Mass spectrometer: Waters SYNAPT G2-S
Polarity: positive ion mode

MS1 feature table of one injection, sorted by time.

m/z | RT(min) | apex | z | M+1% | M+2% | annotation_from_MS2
495.9240 | 8.45 | 1.1e4 | 1 | 12 | 26 |
332.9547 | 8.45 | 1.0e4 | - | - | - |
511.8979 | 8.45 | 7.8e3 | - | - | - |
658.8927 | 8.45 | 6.6e3 | - | - | - |
773.0721 | 8.59 | 2.7e5 | 1 | 16 | 26 |
126.0221 | 8.59 | 8.8e4 | 1 | 3 | 5 |
414.0012 | 8.59 | 4.0e4 | 1 | 7 | 19 |
811.0272 | 8.59 | 3.4e4 | 1 | 20 | 36 |
163.9771 | 8.59 | 2.6e4 | - | - | - |
288.9864 | 8.59 | 2.4e4 | - | - | - |
795.0539 | 8.59 | 2.1e4 | 1 | 17 | 28 |
398.0298 | 8.59 | 2.0e4 | - | - | - |
789.0437 | 8.59 | 1.8e4 | 1 | 25 | 34 |
539.0181 | 8.59 | 1.7e4 | 1 | 15 | 26 |
108.0116 | 8.59 | 1.5e4 | - | - | - |
273.0169 | 8.59 | 1.4e4 | - | - | - |
523.0445 | 8.59 | 1.3e4 | 1 | 12 | 14 |
148.0035 | 8.59 | 1.1e4 | - | - | - |
251.0358 | 8.59 | 6.2e3 | - | - | - |
366.0565 | 8.65 | 4.5e4 | 1 | 14 | - |
152.0705 | 8.65 | 9.7e3 | - | - | - |
350.0827 | 8.65 | 8.6e3 | - | - | - |
174.1234 | 8.65 | 7.6e3 | - | - | - |
402.1241 | 8.65 | 7.5e3 | - | - | - |
248.1484 | 8.74 | 1.3e6 | 1 | 10 | - |
189.0754 | 8.74 | 6.2e4 | - | - | - |
103.0391 | 8.74 | 1.2e4 | - | - | - |
599.1127 | 8.80 | 1.2e5 | 1 | 29 | 7 |
192.1226 | 8.80 | 1.7e4 | - | - | - |
203.0520 | 8.80 | 1.5e4 | - | - | - |
241.1538 | 8.80 | 1.3e4 | - | - | - |
615.0865 | 8.88 | 9.0e5 | 1 | 30 | 12 |
697.1640 | 8.88 | 3.9e5 | 1 | 34 | 13 |
807.1273 | 8.88 | 2.6e5 | 1 | 39 | 17 |
779.2416 | 8.88 | 9.9e4 | 1 | 42 | 17 |
681.1902 | 8.88 | 8.2e4 | 1 | 36 | 10 |
791.1529 | 8.88 | 5.1e4 | 1 | 41 | 13 |
759.2018 | 8.88 | 3.8e4 | 1 | 45 | 19 |
763.2674 | 8.88 | 2.6e4 | 1 | 46 | 11 |
647.1121 | 8.88 | 2.3e4 | 1 | 34 | 16 |
451.0976 | 8.88 | 1.9e4 | 1 | 24 | - |
380.0932 | 8.88 | 1.6e4 | - | - | - |
643.1382 | 8.88 | 1.6e4 | 1 | 41 | - |
469.1078 | 8.88 | 1.5e4 | 1 | 20 | - |
661.1484 | 8.88 | 1.4e4 | 1 | 31 | - |
743.2250 | 8.88 | 1.4e4 | 1 | 51 | - |
839.1529 | 8.88 | 1.4e4 | 1 | 46 | - |
823.2673 | 8.88 | 1.2e4 | 1 | 56 | - |
725.2150 | 8.88 | 1.2e4 | 1 | 36 | 21 |
567.1592 | 8.88 | 1.0e4 | 1 | 31 | 13 |
162.1123 | 8.88 | 9.6e3 | - | - | - |
533.1752 | 8.88 | 9.2e3 | 1 | 37 | - |
551.1852 | 8.88 | 9.1e3 | 1 | 25 | - |
307.0425 | 8.88 | 9.0e3 | - | - | - |
631.1380 | 8.88 | 8.9e3 | - | - | - |
841.2765 | 8.88 | 8.9e3 | 1 | 50 | 22 |
713.2152 | 8.88 | 6.8e3 | 1 | 47 | - |
204.1337 | 8.94 | 1.1e5 | 1 | 8 | - |
659.1121 | 8.94 | 5.9e4 | 1 | 35 | 13 |
741.1897 | 8.94 | 3.7e4 | 1 | 37 | - |
659.2085 | 8.94 | 3.3e4 | 1 | 36 | 10 |
786.1983 | 8.94 | 3.3e4 | 1 | 42 | 13 |
677.1226 | 8.94 | 3.1e4 | 1 | 35 | 16 |
202.0681 | 8.94 | 2.2e4 | - | - | - |
729.1893 | 8.94 | 1.9e4 | 1 | 43 | 20 |
769.1710 | 8.94 | 1.5e4 | 1 | 39 | 14 |
143.0313 | 8.94 | 1.1e4 | - | - | - |
485.0817 | 8.94 | 9.6e3 | 1 | 24 | - |
684.1986 | 8.94 | 8.0e3 | - | - | - |
741.2855 | 8.94 | 6.3e3 | 1 | 46 | 17 |
362.1025 | 9.00 | 1.5e4 | - | - | - |
758.3122 | 9.00 | 1.3e4 | 1 | 52 | - |
157.0969 | 9.00 | 1.1e4 | - | - | - |
758.2165 | 9.00 | 7.8e3 | - | - | - |
685.2013 | 9.00 | 7.2e3 | - | - | - |
186.1056 | 9.09 | 7.1e5 | 1 | 8 | - |
268.0508 | 9.09 | 6.1e5 | 1 | 9 | 10 |
230.0952 | 9.09 | 3.0e5 | - | - | - | C9H16N3O2S+
164.9882 | 9.09 | 1.0e5 | - | - | - |
180.9830 | 9.09 | 4.7e4 | - | - | - |
224.0610 | 9.09 | 3.2e4 | - | - | - |
306.0063 | 9.15 | 1.0e5 | - | - | - |
283.0615 | 9.15 | 7.5e4 | 1 | 14 | 10 |
176.1279 | 9.15 | 1.9e4 | - | - | - |
195.9938 | 9.15 | 1.8e4 | - | - | - |
240.8994 | 9.15 | 1.0e4 | - | - | - |
284.8889 | 9.15 | 9.2e3 | - | - | - |
222.0454 | 9.15 | 8.2e3 | - | - | - |
207.0223 | 9.15 | 7.5e3 | - | - | - |
314.7860 | 9.29 | 1.1e4 | - | - | - |
241.0939 | 9.29 | 8.0e3 | - | - | - |
370.7517 | 9.29 | 6.4e3 | - | - | - |
412.7621 | 9.37 | 1.1e4 | - | - | - |
762.6563 | 9.37 | 7.1e3 | - | - | - |
176.8751 | 9.44 | 8.3e5 | 1 | 1 | 19 |
136.9403 | 9.44 | 2.1e5 | - | - | - |
332.8926 | 9.44 | 2.1e5 | - | - | - |
234.9163 | 9.44 | 1.7e5 | 1 | 3 | 19 |
528.8448 | 9.44 | 8.6e4 | - | - | - |
334.8910 | 9.44 | 5.2e4 | - | - | - |
